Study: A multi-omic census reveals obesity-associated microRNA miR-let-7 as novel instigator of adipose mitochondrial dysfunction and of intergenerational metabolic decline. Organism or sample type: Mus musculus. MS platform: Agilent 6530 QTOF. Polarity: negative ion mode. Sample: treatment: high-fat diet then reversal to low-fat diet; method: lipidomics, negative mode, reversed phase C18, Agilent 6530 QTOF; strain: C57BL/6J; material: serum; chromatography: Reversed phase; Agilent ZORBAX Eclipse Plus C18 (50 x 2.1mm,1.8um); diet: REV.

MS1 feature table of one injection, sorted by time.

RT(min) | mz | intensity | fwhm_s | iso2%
5.45 | 341.112 | 1.1e3 | 6 | -
5.45 | 113.100 | 1.1e3 | 10 | -
5.46 | 815.625 | 1.6e3 | 8 | -
5.46 | 579.392 | 1.6e3 | 4 | -
5.46 | 253.029 | 1.4e3 | 15 | -
5.47 | 269.090 | 1.8e3 | 18 | -
5.47 | 288.012 | 1.5e3 | 7 | -
5.48 | 203.028 | 1.5e3 | 18 | -
5.48 | 1602.164 | 1.5e3 | 6 | 62
5.48 | 800.581 | 1.4e3 | 8 | -
5.49 | 823.535 | 2.6e3 | 8 | -
5.49 | 770.520 | 1.9e3 | 6 | -
5.49 | 197.050 | 1.6e3 | 4 | -
5.49 | 747.535 | 1.5e3 | 17 | -
5.49 | 269.242 | 1.5e3 | 3 | -
5.50 | 236.971 | 1.3e3 | 9 | -
5.50 | 797.541 | 1.1e3 | 5 | -
5.51 | 879.603 | 2.5e3 | 12 | -
5.51 | 916.592 | 1.6e3 | 14 | -
5.51 | 353.214 | 1.1e3 | 5 | -
5.52 | 802.592 | 2.3e3 | 10 | -
5.52 | 886.574 | 1.1e3 | 10 | -
5.54 | 849.596 | 3.2e3 | 7 | -
5.54 | 1660.171 | 1.8e3 | 9 | 50
5.54 | 1524.100 | 1.3e3 | 6 | 53
5.56 | 796.546 | 1.6e3 | 10 | -
5.57 | 172.030 | 2.2e3 | 14 | -
5.57 | 876.557 | 1.6e3 | 11 | -
5.58 | 977.584 | 2.1e3 | 11 | -
5.59 | 171.132 | 1.7e3 | 21 | -
5.59 | 770.559 | 1.4e3 | 5 | -
5.59 | 928.535 | 1.3e3 | 7 | -
5.59 | 195.085 | 1.3e3 | 4 | -
5.59 | 1059.587 | 1.2e3 | 14 | -
5.60 | 288.013 | 1.7e3 | 4 | -
5.60 | 212.096 | 1.4e3 | 19 | -
5.61 | 786.608 | 3.1e3 | 7 | -
5.61 | 841.610 | 2.4e3 | 3 | -
5.62 | 1064.599 | 2.6e3 | 9 | -
5.62 | 453.393 | 2.1e3 | 21 | -
5.62 | 352.212 | 1.9e3 | 55 | -
5.62 | 292.037 | 1.5e3 | 4 | -
5.62 | 908.597 | 1.4e3 | 8 | -
5.62 | 575.430 | 1.2e3 | 7 | -
5.62 | 796.556 | 1.1e3 | 5 | -
5.63 | 856.602 | 2.5e3 | 16 | -
5.63 | 217.122 | 1.9e3 | 4 | -
5.63 | 1058.584 | 1.8e3 | 13 | -
5.63 | 1140.586 | 1.6e3 | 8 | -
5.64 | 644.528 | 1.5e3 | 6 | -
5.64 | 306.026 | 2.5e3 | 13 | -
5.64 | 113.071 | 2.1e3 | 9 | -
5.64 | 1065.603 | 1.5e3 | 10 | -
5.64 | 292.030 | 1.4e3 | 4 | -
5.65 | 291.007 | 2.9e3 | 11 | -
5.65 | 422.129 | 1.7e3 | 11 | -
5.65 | 335.032 | 1.4e3 | 10 | -
5.65 | 340.123 | 1.4e3 | 6 | -
5.65 | 174.002 | 1.3e3 | 6 | -
5.66 | 389.289 | 2.7e3 | 111 | -
5.66 | 61.988 | 1.7e3 | 11 | -
5.66 | 227.199 | 1.7e3 | 6 | -
5.66 | 219.005 | 1.4e3 | 49 | -
5.67 | 469.027 | 2.9e3 | 10 | -
5.67 | 223.138 | 1.7e3 | 3 | -
5.67 | 202.031 | 1.2e3 | 10 | -
5.67 | 320.998 | 1.1e3 | 7 | -
5.68 | 780.518 | 2.0e3 | 8 | -
5.68 | 341.112 | 1.7e3 | 11 | -
5.68 | 563.465 | 1.6e3 | 7 | -
5.68 | 545.013 | 1.6e3 | 10 | -
5.68 | 297.084 | 1.5e3 | 44 | -
5.68 | 401.137 | 1.2e3 | 12 | -
5.69 | 225.005 | 2.2e3 | 11 | -
5.69 | 269.090 | 1.9e3 | 21 | -
5.69 | 499.169 | 1.2e3 | 7 | -
5.69 | 538.996 | 1.1e3 | 10 | -
5.69 | 469.029 | 2.7e3 | 6 | -
5.69 | 880.600 | 1.6e3 | 13 | -
5.69 | 159.975 | 1.4e3 | 3 | -
5.70 | 309.178 | 1.8e3 | 14 | -
5.70 | 373.009 | 1.7e3 | 9 | -
5.70 | 116.971 | 1.6e3 | 12 | -
5.70 | 753.529 | 1.3e3 | 7 | -
5.70 | 747.816 | 1.1e3 | 3 | -
5.70 | 799.530 | 1.1e3 | 7 | -
5.71 | 992.523 | 2.1e3 | 5 | -
5.71 | 171.135 | 1.6e3 | 3 | -
5.71 | 209.004 | 1.5e3 | 14 | -
5.71 | 776.558 | 1.4e3 | 7 | -
5.71 | 858.522 | 1.4e3 | 3 | -
5.71 | 203.029 | 1.4e3 | 6 | -
5.71 | 858.596 | 1.1e3 | 7 | -
5.72 | 101.002 | 1.7e3 | 32 | -
5.72 | 276.991 | 1.5e3 | 10 | -
5.72 | 159.978 | 1.3e3 | 8 | -
5.72 | 886.549 | 1.2e3 | 6 | -
5.72 | 647.450 | 1.2e3 | 5 | -
5.73 | 798.527 | 2.4e3 | 7 | -
5.73 | 782.528 | 1.1e3 | 6 | -
5.74 | 912.550 | 1.5e3 | 4 | -
5.74 | 929.607 | 1.4e3 | 4 | -
5.74 | 876.610 | 3.0e3 | 7 | -
5.74 | 1090.615 | 2.3e3 | 9 | 36
5.74 | 788.617 | 1.7e3 | 7 | -
5.74 | 934.612 | 1.4e3 | 6 | -
5.74 | 1166.600 | 1.3e3 | 9 | 49
5.74 | 650.497 | 1.2e3 | 4 | -
5.74 | 1172.617 | 1.1e3 | 8 | -
5.75 | 752.525 | 2.1e3 | 7 | -
5.75 | 1085.602 | 1.3e3 | 9 | -
5.76 | 778.594 | 2.6e3 | 6 | -
5.76 | 806.533 | 2.1e3 | 7 | -
5.77 | 536.503 | 3.2e3 | 6 | -
5.77 | 626.535 | 2.3e3 | 7 | -
5.78 | 821.574 | 2.2e3 | 9 | -
5.78 | 822.566 | 1.9e3 | 13 | -
5.78 | 1084.598 | 1.9e3 | 10 | -
5.78 | 155.002 | 2.5e3 | 14 | -
5.78 | 353.212 | 1.1e3 | 12 | -
5.79 | 899.587 | 2.7e3 | 6 | -
5.79 | 904.624 | 2.5e3 | 8 | 29
5.80 | 653.467 | 2.6e3 | 8 | -
5.81 | 1003.599 | 2.3e3 | 9 | -
5.81 | 449.149 | 1.1e3 | 26 | -
5.82 | 234.975 | 2.9e3 | 13 | -
5.82 | 305.212 | 1.9e3 | 3 | -
5.82 | 309.181 | 1.4e3 | 3 | -
5.83 | 654.464 | 1.3e3 | 4 | -
5.83 | 203.026 | 1.3e3 | 5 | -
5.83 | 236.971 | 1.3e3 | 13 | -
5.84 | 644.527 | 2.2e3 | 6 | -
5.84 | 221.009 | 1.2e3 | 12 | -
5.84 | 200.053 | 1.1e3 | 4 | -
5.85 | 292.032 | 1.8e3 | 6 | -
5.85 | 529.459 | 1.5e3 | 19 | -
5.85 | 812.620 | 1.3e3 | 11 | -
5.85 | 878.596 | 1.1e3 | 5 | -
5.86 | 752.584 | 1.3e3 | 6 | -
5.87 | 1654.199 | 3.2e3 | 6 | -
5.87 | 899.610 | 2.2e3 | 5 | -
5.87 | 878.610 | 1.3e3 | 8 | -
5.87 | 802.602 | 1.2e3 | 10 | -
5.88 | 1678.199 | 2.4e3 | 7 | 63
5.88 | 796.581 | 2.3e3 | 9 | 26
5.88 | 227.198 | 1.2e3 | 4 | -
5.89 | 212.098 | 1.3e3 | 11 | -
5.90 | 1026.595 | 2.7e3 | 11 | -
5.90 | 900.608 | 1.4e3 | 7 | -
5.90 | 253.034 | 1.2e3 | 4 | -
5.91 | 283.029 | 2.3e3 | 9 | -
5.91 | 227.202 | 1.6e3 | 2 | -
5.91 | 814.636 | 1.2e3 | 11 | -
5.92 | 775.549 | 2.0e3 | 7 | -
5.92 | 171.132 | 2.0e3 | 38 | -
5.92 | 415.307 | 1.2e3 | 6 | -
5.93 | 288.008 | 1.7e3 | 5 | -
5.93 | 155.000 | 2.3e3 | 15 | -
5.93 | 269.245 | 1.7e3 | 16 | -
5.94 | 751.544 | 2.9e3 | 8 | -
5.94 | 855.594 | 1.1e3 | 5 | -
5.95 | 223.139 | 1.6e3 | 3 | -
5.95 | 1108.599 | 1.5e3 | 9 | 55
5.95 | 856.591 | 1.2e3 | 9 | -
5.95 | 1056.610 | 1.1e3 | 12 | -
5.96 | 817.636 | 2.7e3 | 9 | -
5.96 | 1114.616 | 1.9e3 | 9 | -
5.96 | 225.010 | 1.8e3 | 7 | -
5.96 | 475.210 | 1.6e3 | 98 | -
5.97 | 337.231 | 2.4e3 | 4 | -
5.97 | 306.026 | 2.3e3 | 8 | -
5.97 | 253.030 | 1.7e3 | 5 | -
5.97 | 520.908 | 1.2e3 | 20 | -
5.98 | 838.639 | 2.5e3 | 8 | -
5.98 | 778.615 | 2.5e3 | 7 | -
5.98 | 826.562 | 1.5e3 | 3 | -
5.98 | 409.306 | 1.4e3 | 2 | -
5.98 | 840.592 | 1.2e3 | 6 | -
5.98 | 918.621 | 2.9e3 | 7 | -
5.98 | 772.621 | 2.6e3 | 6 | -
5.98 | 422.131 | 1.6e3 | 5 | -
5.98 | 254.220 | 1.5e3 | 19 | -
5.99 | 374.992 | 2.1e3 | 56 | -
5.99 | 903.603 | 1.5e3 | 7 | -
5.99 | 467.408 | 1.4e3 | 27 | -
5.99 | 740.599 | 1.1e3 | 6 | -
6.00 | 269.092 | 1.8e3 | 14 | -
6.00 | 988.550 | 1.2e3 | 4 | -
6.01 | 976.625 | 3.1e3 | 8 | 23
6.01 | 906.553 | 1.6e3 | 6 | -
6.01 | 1058.625 | 1.1e3 | 10 | 45
6.01 | 920.632 | 1.1e3 | 6 | -
6.02 | 902.601 | 3.1e3 | 6 | -
6.02 | 227.200 | 2.0e3 | 50 | -
6.02 | 353.206 | 1.3e3 | 5 | -
6.02 | 577.446 | 1.3e3 | 8 | -
6.03 | 369.300 | 3.0e3 | 8 | -
6.03 | 225.004 | 1.9e3 | 5 | -
6.03 | 761.533 | 1.6e3 | 13 | -
6.03 | 817.619 | 1.2e3 | 3 | -
6.03 | 874.588 | 1.2e3 | 10 | -
6.03 | 984.610 | 1.2e3 | 4 | -
6.03 | 873.551 | 3.2e3 | 2 | -
6.03 | 284.266 | 1.3e3 | 55 | -
6.03 | 381.296 | 1.3e3 | 6 | -
6.04 | 954.602 | 1.6e3 | 3 | -
6.05 | 770.603 | 2.9e3 | 8 | -
6.05 | 925.656 | 2.0e3 | 16 | -
6.05 | 637.468 | 1.8e3 | 7 | -
6.06 | 1012.554 | 2.7e3 | 7 | 24
6.06 | 760.528 | 2.4e3 | 14 | -
6.06 | 113.070 | 2.2e3 | 7 | -
6.06 | 564.438 | 1.5e3 | 8 | -
6.07 | 902.590 | 2.2e3 | 3 | -
6.07 | 288.017 | 2.0e3 | 7 | -
6.07 | 878.573 | 1.2e3 | 4 | -
6.07 | 1189.752 | 1.2e3 | 7 | -
6.07 | 931.554 | 2.5e3 | 6 | -
6.07 | 773.562 | 2.2e3 | 5 | -
6.07 | 150.998 | 2.1e3 | 48 | -
6.07 | 830.533 | 1.7e3 | 5 | -
6.07 | 924.574 | 1.2e3 | 9 | -
6.07 | 782.531 | 1.2e3 | 7 | -
6.07 | 1036.617 | 1.1e3 | 6 | -
6.08 | 309.176 | 1.7e3 | 25 | -
6.08 | 1028.610 | 1.7e3 | 9 | 35
6.08 | 736.528 | 1.3e3 | 15 | -
6.08 | 782.536 | 1.2e3 | 4 | -
6.09 | 223.140 | 1.8e3 | 5 | -
6.09 | 415.305 | 1.6e3 | 150 | -
6.09 | 762.535 | 1.5e3 | 14 | -
6.09 | 409.307 | 1.1e3 | 4 | -
6.09 | 1192.613 | 1.1e3 | 10 | -
6.09 | 1010.605 | 1.1e3 | 3 | -
6.10 | 1116.629 | 2.1e3 | 8 | -
6.10 | 269.246 | 1.7e3 | 12 | -
6.10 | 1110.616 | 1.4e3 | 8 | -
6.10 | 212.100 | 1.2e3 | 6 | -
6.10 | 101.020 | 1.2e3 | 5 | -
6.10 | 1198.634 | 1.1e3 | 8 | -
6.11 | 873.621 | 2.8e3 | 4 | -
6.11 | 798.638 | 1.6e3 | 7 | -
6.11 | 826.636 | 1.6e3 | 8 | -
6.11 | 855.631 | 1.1e3 | 3 | -
6.12 | 642.565 | 1.8e3 | 7 | -
6.12 | 393.371 | 1.7e3 | 9 | -
6.12 | 840.639 | 1.4e3 | 4 | -
6.12 | 610.539 | 1.3e3 | 7 | -
6.12 | 830.617 | 1.2e3 | 7 | -
6.13 | 352.212 | 2.1e3 | 65 | -
6.13 | 283.033 | 2.0e3 | 13 | -
6.13 | 253.033 | 1.8e3 | 25 | -
6.13 | 421.152 | 1.1e3 | 12 | -
6.14 | 285.180 | 2.2e3 | 24 | -
6.14 | 762.544 | 1.5e3 | 4 | 36
6.14 | 321.002 | 1.3e3 | 22 | -
6.14 | 157.082 | 1.2e3 | 46 | -
6.15 | 702.541 | 2.6e3 | 10 | -
6.15 | 353.206 | 1.3e3 | 5 | -
6.15 | 234.977 | 1.3e3 | 7 | -
6.15 | 431.182 | 1.1e3 | 15 | -
6.16 | 565.446 | 2.8e3 | 7 | -
6.16 | 940.626 | 1.9e3 | 8 | 38
6.16 | 595.539 | 1.6e3 | 12 | -
6.16 | 817.575 | 1.5e3 | 7 | -
6.16 | 254.219 | 1.2e3 | 7 | -
6.16 | 596.535 | 1.2e3 | 11 | -
6.16 | 597.350 | 1.2e3 | 14 | -
6.16 | 186.038 | 1.1e3 | 7 | -
6.17 | 101.002 | 1.9e3 | 11 | -
6.17 | 225.008 | 1.9e3 | 21 | -
6.17 | 253.030 | 1.8e3 | 4 | -
6.17 | 1086.615 | 1.6e3 | 9 | -
6.17 | 819.602 | 1.2e3 | 5 | -
6.18 | 241.215 | 2.0e3 | 58 | -
6.18 | 793.559 | 2.0e3 | 8 | -
6.18 | 269.244 | 1.7e3 | 20 | -
6.18 | 221.004 | 1.2e3 | 17 | -
6.18 | 1005.622 | 1.2e3 | 4 | -
6.19 | 101.005 | 2.1e3 | 5 | -
6.19 | 824.574 | 1.2e3 | 8 | -
6.20 | 876.615 | 2.3e3 | 11 | -
6.20 | 283.031 | 2.0e3 | 11 | -
6.21 | 883.626 | 2.5e3 | 9 | -
6.21 | 906.626 | 1.9e3 | 11 | -
6.21 | 900.601 | 1.7e3 | 8 | -
6.21 | 1087.619 | 1.3e3 | 10 | -
6.21 | 365.263 | 1.1e3 | 30 | -
6.21 | 775.564 | 1.1e3 | 17 | -
6.22 | 772.584 | 2.6e3 | 8 | -
6.22 | 1004.611 | 2.2e3 | 9 | -
6.22 | 203.029 | 1.5e3 | 63 | -
6.22 | 828.648 | 1.5e3 | 13 | -
6.22 | 219.005 | 1.2e3 | 7 | -
6.22 | 931.619 | 1.1e3 | 11 | -
6.22 | 1168.616 | 1.7e3 | 12 | 29
6.22 | 898.629 | 1.2e3 | 3 | -
6.23 | 930.631 | 3.1e3 | 12 | -
6.23 | 822.582 | 2.1e3 | 10 | -
6.23 | 101.000 | 1.9e3 | 7 | -
6.23 | 212.098 | 1.4e3 | 16 | -
6.24 | 830.626 | 2.1e3 | 9 | -
6.25 | 1092.631 | 3.1e3 | 11 | -
6.25 | 832.603 | 1.5e3 | 7 | -
6.25 | 752.550 | 1.4e3 | 4 | -
6.25 | 884.625 | 1.2e3 | 10 | -
6.26 | 283.034 | 2.1e3 | 13 | -
6.26 | 1174.635 | 1.4e3 | 13 | -
6.26 | 953.650 | 1.2e3 | 5 | -
6.27 | 876.631 | 1.2e3 | 4 | -
6.27 | 769.558 | 2.1e3 | 7 | -
6.27 | 1033.678 | 1.5e3 | 9 | -
6.28 | 417.035 | 1.4e3 | 40 | -
6.28 | 234.975 | 1.4e3 | 51 | -
6.28 | 160.059 | 1.1e3 | 10 | -
6.29 | 223.140 | 2.1e3 | 7 | -
6.30 | 831.653 | 3.2e3 | 8 | -
6.30 | 340.124 | 1.9e3 | 33 | -
6.31 | 878.626 | 2.7e3 | 9 | -
6.31 | 341.111 | 2.5e3 | 43 | -
6.31 | 422.131 | 2.4e3 | 19 | -
6.31 | 463.373 | 1.5e3 | 14 | -
6.31 | 335.033 | 1.9e3 | 63 | -
6.31 | 832.645 | 1.8e3 | 6 | -
6.31 | 423.135 | 1.2e3 | 12 | -
6.31 | 800.619 | 1.1e3 | 9 | -
6.32 | 790.592 | 2.5e3 | 8 | 79
6.32 | 756.623 | 2.2e3 | 7 | -
6.33 | 306.025 | 3.2e3 | 54 | -
6.33 | 482.148 | 1.2e3 | 40 | -
6.34 | 113.071 | 2.6e3 | 19 | -
6.34 | 855.629 | 2.5e3 | 15 | -
6.34 | 195.083 | 1.7e3 | 14 | -
6.34 | 101.005 | 1.6e3 | 4 | -
6.34 | 247.169 | 1.5e3 | 6 | -
6.34 | 233.027 | 1.3e3 | 13 | -
6.35 | 291.158 | 2.7e3 | 4 | -
6.35 | 269.090 | 2.2e3 | 13 | -
6.35 | 481.424 | 2.1e3 | 16 | -
6.35 | 294.178 | 1.6e3 | 47 | -
6.35 | 171.096 | 1.5e3 | 3 | -
6.35 | 447.033 | 1.3e3 | 42 | -
6.35 | 786.644 | 1.3e3 | 7 | -
6.36 | 401.134 | 1.6e3 | 6 | -
6.36 | 824.638 | 1.3e3 | 6 | -
6.36 | 223.180 | 1.1e3 | 8 | -
6.36 | 926.622 | 1.1e3 | 14 | -
6.37 | 808.546 | 2.2e3 | 7 | -
6.37 | 358.997 | 1.2e3 | 9 | -
6.38 | 1085.720 | 2.7e3 | 7 | 52
6.38 | 822.631 | 1.2e3 | 8 | -
6.38 | 382.012 | 1.2e3 | 30 | -
6.39 | 1020.553 | 2.7e3 | 6 | -
6.39 | 309.172 | 2.3e3 | 5 | -
6.39 | 382.375 | 2.0e3 | 21 | -
6.39 | 939.669 | 1.8e3 | 8 | -
6.40 | 792.562 | 2.0e3 | 5 | 46
6.40 | 195.081 | 1.5e3 | 4 | -
6.41 | 862.630 | 1.7e3 | 8 | -
6.41 | 283.031 | 1.6e3 | 7 | -
6.41 | 321.000 | 1.2e3 | 2 | -
6.41 | 221.004 | 1.2e3 | 8 | -
6.41 | 1102.560 | 1.1e3 | 6 | -
6.41 | 305.214 | 2.9e3 | 170 | -
6.41 | 900.666 | 1.8e3 | 15 | -
6.41 | 886.553 | 1.3e3 | 6 | -
6.41 | 423.142 | 1.3e3 | 10 | -
6.42 | 819.609 | 2.4e3 | 16 | -
6.42 | 826.635 | 1.9e3 | 9 | -
6.42 | 155.004 | 1.9e3 | 14 | -
6.42 | 915.581 | 1.6e3 | 8 | -
6.42 | 812.659 | 1.3e3 | 6 | -
6.43 | 291.197 | 2.8e3 | 61 | -
6.43 | 810.562 | 2.4e3 | 7 | -
6.43 | 914.556 | 2.3e3 | 7 | -
6.43 | 225.011 | 1.5e3 | 15 | -
6.43 | 531.442 | 1.3e3 | 5 | -
6.44 | 996.555 | 1.8e3 | 8 | -
6.44 | 892.581 | 1.2e3 | 6 | -
6.45 | 545.455 | 2.6e3 | 7 | -
6.45 | 1104.574 | 1.4e3 | 8 | -
6.45 | 884.638 | 1.2e3 | 14 | -
6.46 | 101.001 | 1.6e3 | 8 | -
6.46 | 899.665 | 1.3e3 | 3 | -
6.46 | 1022.573 | 2.4e3 | 8 | -
6.46 | 852.634 | 1.5e3 | 8 | -
6.47 | 779.571 | 2.1e3 | 9 | -
6.47 | 1118.664 | 1.3e3 | 9 | -
6.47 | 219.004 | 1.2e3 | 20 | -
6.47 | 1016.551 | 1.1e3 | 6 | -
6.48 | 941.590 | 1.8e3 | 6 | -
6.48 | 916.566 | 1.8e3 | 5 | -
6.49 | 353.206 | 1.8e3 | 23 | -
6.49 | 916.579 | 1.6e3 | 10 | -
6.49 | 600.509 | 1.3e3 | 6 | -
6.50 | 998.567 | 1.6e3 | 10 | -
6.50 | 1036.643 | 1.6e3 | 16 | -
6.50 | 319.229 | 1.4e3 | 68 | -
6.50 | 311.168 | 1.3e3 | 25 | -
6.50 | 253.033 | 1.3e3 | 3 | -
